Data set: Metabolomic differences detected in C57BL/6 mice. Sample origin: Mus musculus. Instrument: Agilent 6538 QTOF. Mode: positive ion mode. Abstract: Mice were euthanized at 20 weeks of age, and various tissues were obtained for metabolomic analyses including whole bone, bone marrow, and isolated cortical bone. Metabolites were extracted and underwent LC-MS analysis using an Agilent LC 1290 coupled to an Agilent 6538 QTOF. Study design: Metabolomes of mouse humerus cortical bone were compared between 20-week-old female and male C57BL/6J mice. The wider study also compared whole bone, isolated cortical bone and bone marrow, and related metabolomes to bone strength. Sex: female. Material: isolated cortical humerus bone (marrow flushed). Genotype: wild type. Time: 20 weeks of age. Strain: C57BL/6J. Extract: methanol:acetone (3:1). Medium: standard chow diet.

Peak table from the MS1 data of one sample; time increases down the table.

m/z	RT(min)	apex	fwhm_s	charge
162.996	0.19	6.9e3	13	-
132.984	0.19	6.6e3	39	-
226.152	0.19	6.3e3	10	-
104.958	0.19	2.4e3	40	-
274.058	0.19	1.9e3	7	-
268.262	0.19	1.1e3	7	-
137.110	0.21	7.6e3	42	-
362.924	0.21	5.1e3	39	-
231.053	0.21	4.0e3	29	-
289.119	0.21	2.5e3	41	-
298.965	0.21	2.3e3	17	-
267.113	0.21	1.6e3	7	-
126.973	0.21	1.5e3	38	-
385.219	0.21	1.3e3	11	-
770.841	0.21	1.2e3	16	-
373.225	0.21	1.2e3	40	-
214.136	0.23	6.4e3	41	-
270.975	0.23	2.7e3	39	-
101.114	0.23	2.2e3	10	-
634.865	0.23	1.7e3	33	-
120.078	0.23	1.6e3	17	-
315.187	0.23	1.5e3	10	-
141.134	0.23	1.1e3	9	-
269.991	0.23	1.1e3	18	-
108.077	0.26	8.6e3	42	-
349.176	0.26	2.0e3	26	-
256.957	0.26	1.8e3	34	-
366.956	0.26	1.6e3	23	-
296.091	0.26	1.4e3	10	-
329.100	0.26	1.3e3	20	-
268.257	0.26	1.3e3	11	-
277.100	0.26	1.2e3	12	-
252.959	0.26	1.1e3	10	-
162.123	0.28	8.4e3	43	1
305.154	0.28	3.5e3	17	-
255.054	0.28	3.4e3	39	-
243.936	0.28	2.6e3	18	-
146.978	0.28	2.0e3	40	-
215.124	0.28	1.8e3	16	-
337.097	0.30	1.5e3	39	-
